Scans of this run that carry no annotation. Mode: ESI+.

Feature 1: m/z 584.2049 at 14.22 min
strong (>30%): 237.079 238.080 239.076
weak (<5%): 311.098 313.096 312.099 163.061

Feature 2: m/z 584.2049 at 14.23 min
strong (>30%): 535.126 534.283 237.103
medium (5-30%): 238.087 239.077 533.408 372.133
weak (<5%): 373.123 371.128 311.119 312.111 313.110 387.164 386.113

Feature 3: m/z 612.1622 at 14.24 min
strong (>30%): 355.069 281.051 223.063 299.062
medium (5-30%): 225.043 207.034 285.007 149.046 267.000 297.083 593.832 466.281 204.052 99.914 95.954 246.882

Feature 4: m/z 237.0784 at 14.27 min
strong (>30%): 104.115 219.236
medium (5-30%): 218.087 171.151 158.917 127.160 109.040
weak (<5%): 164.997 105.115 157.021 177.168 133.901

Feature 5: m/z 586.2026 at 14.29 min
strong (>30%): 239.076 237.079 238.080
medium (5-30%): 240.077 241.072 313.097
weak (<5%): 312.100 314.098 315.091 311.100 207.031 561.771 92.891 183.182

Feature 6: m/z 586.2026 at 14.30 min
strong (>30%): 537.154 536.287
medium (5-30%): 239.076 237.087 238.082 240.093 535.300
weak (<5%): 241.076 373.073 375.063 374.078 313.094 537.854 314.085 372.019 312.059 315.140

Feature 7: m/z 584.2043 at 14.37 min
strong (>30%): 237.079 239.076 238.080
medium (5-30%): 313.095
weak (<5%): 311.098 312.099 163.061

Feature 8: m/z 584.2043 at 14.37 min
strong (>30%): 535.083
medium (5-30%): 237.060 534.178 239.041 238.050
weak (<5%): 373.058 313.098 533.272 371.091 372.094 311.061 312.079 387.118

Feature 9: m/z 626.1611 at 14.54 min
strong (>30%): 608.991 501.537
medium (5-30%): 297.037 299.104 339.261 537.959 373.071 581.082 283.091 502.445 293.089 369.002 500.557 310.952 295.061 368.113 565.095 371.092

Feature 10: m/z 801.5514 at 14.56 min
strong (>30%): 184.073
medium (5-30%): 185.077 558.486 500.447 624.428
weak (<5%): 746.864 456.888 389.774 703.807 222.866 290.153 177.965 103.074 408.116 446.696 254.883 231.930 539.628

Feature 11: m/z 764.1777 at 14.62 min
strong (>30%): 747.066
medium (5-30%): 746.170 729.004 657.075
weak (<5%): 747.724 713.061 656.328 625.043 745.016 699.012 731.068 655.076 641.014

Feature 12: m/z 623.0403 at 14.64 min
strong (>30%): 534.970
medium (5-30%): 149.045 147.066 400.985 460.951 221.084
weak (<5%): 281.051 418.995 167.055 623.037 299.061

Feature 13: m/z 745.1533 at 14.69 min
strong (>30%): 655.106 727.269 711.146 623.065
medium (5-30%): 726.644 697.044 534.983 685.594 654.217 609.073 565.171 725.579 684.603 686.557
weak (<5%): 639.120 728.465 549.055 221.202

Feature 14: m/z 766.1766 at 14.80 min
strong (>30%): 731.084 749.343
medium (5-30%): 748.541 583.182 715.149
weak (<5%): 747.463 581.015 509.014 507.113 493.050 659.169 508.119 492.144 657.123 359.074 625.692 705.778 357.117

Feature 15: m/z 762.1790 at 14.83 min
strong (>30%): 400.984 475.003 355.070 149.045 281.051
medium (5-30%): 223.064 415.037 534.969 489.055 147.066 418.995 221.084 299.062 460.951 341.018 225.043 285.009 266.999

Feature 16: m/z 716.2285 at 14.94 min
strong (>30%): 355.070 237.079 341.018
medium (5-30%): 281.051 359.028 266.999 429.088 285.010 223.064 299.062 149.045 225.043 207.032 371.100
weak (<5%): 221.084 147.066 163.060 311.098

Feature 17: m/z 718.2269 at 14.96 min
strong (>30%): 357.068 237.079 355.070 356.071 343.015 341.017 281.051 239.076
medium (5-30%): 342.018 361.026 266.999 285.010 238.080 283.048 359.029 223.064 431.088 149.045

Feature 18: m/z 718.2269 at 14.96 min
strong (>30%): 669.130 431.058 683.126 447.080 429.087
medium (5-30%): 430.123 668.256 445.095 373.056 357.073 446.085 371.111 653.175 355.092 372.126 356.102 521.130 297.066

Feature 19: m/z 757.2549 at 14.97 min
strong (>30%): 697.443 698.679 672.067 739.488 721.138
medium (5-30%): 738.859 460.359 669.091 573.355 699.509 613.862 675.266 616.573 740.434 574.520 716.942 503.327 670.974

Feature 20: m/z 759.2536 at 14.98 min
strong (>30%): 504.136 184.140 700.829 588.799 740.704 741.820 673.686 520.326 693.545 281.013 699.458 697.685 674.732 282.036
medium (5-30%): 722.658 696.801 429.979 429.174

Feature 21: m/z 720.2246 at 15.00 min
strong (>30%): 671.048 685.162 431.103 433.079
medium (5-30%): 432.106 447.119 449.118 654.997 448.185 373.097 357.073 430.093 669.475 446.182 429.061 359.115 374.096
weak (<5%): 372.118

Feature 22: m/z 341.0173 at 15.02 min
strong (>30%): 324.961
weak (<5%): 326.980 323.271

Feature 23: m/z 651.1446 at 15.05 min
strong (>30%): 221.084 400.985 149.045 526.459 341.017 147.066
medium (5-30%): 475.004 355.069 281.051 207.032 239.095 527.463 225.043 359.028 266.999 285.009 418.996 299.061

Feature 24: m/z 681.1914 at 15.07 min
strong (>30%): 237.045
medium (5-30%): 311.045 163.062 459.091 385.071 207.012
weak (<5%): 429.051 222.992 355.080 281.011 503.130

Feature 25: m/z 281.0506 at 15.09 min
strong (>30%): 263.272 207.071 206.060 245.272 264.275
medium (5-30%): 151.075 205.134 246.266 266.973 235.213 189.202
weak (<5%): 220.952 121.130 165.178 150.154 265.148 138.154 224.280

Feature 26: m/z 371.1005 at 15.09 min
strong (>30%): 355.070 285.009 266.999
medium (5-30%): 281.051 149.045 339.038
weak (<5%): 299.062 268.978 223.064 91.057

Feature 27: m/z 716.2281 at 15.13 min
strong (>30%): 355.070 237.079 341.018 281.051
medium (5-30%): 359.028 266.999 285.010 429.088 223.063 299.062 149.045 225.043 221.085 371.100 147.065
weak (<5%): 207.032 311.099 297.082

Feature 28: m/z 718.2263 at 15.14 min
strong (>30%): 357.067 237.079 355.070 341.017 356.070 343.015 281.051 239.076
medium (5-30%): 238.080 361.026 431.087 342.018 359.028 223.064 266.999 285.009 283.048 149.045

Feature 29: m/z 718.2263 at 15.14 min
strong (>30%): 669.164 431.073 683.183 447.114
medium (5-30%): 429.181 430.090 668.224 653.063 445.113 373.077 446.153 357.071 355.082 371.095 372.180 356.115 521.214
weak (<5%): 297.173

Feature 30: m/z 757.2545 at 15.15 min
strong (>30%): 698.619 697.996 697.062 670.870
medium (5-30%): 267.272 701.681 503.604 311.030 645.011 672.176 703.340 710.504 684.032 561.330 511.407 638.957 405.043 654.202

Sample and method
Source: Homo sapiens
Material: plasma
Extract: modified Folch chloroform/methanol
Method: LC-MS positive mode, Orbitrap Velos, CSH column
Study: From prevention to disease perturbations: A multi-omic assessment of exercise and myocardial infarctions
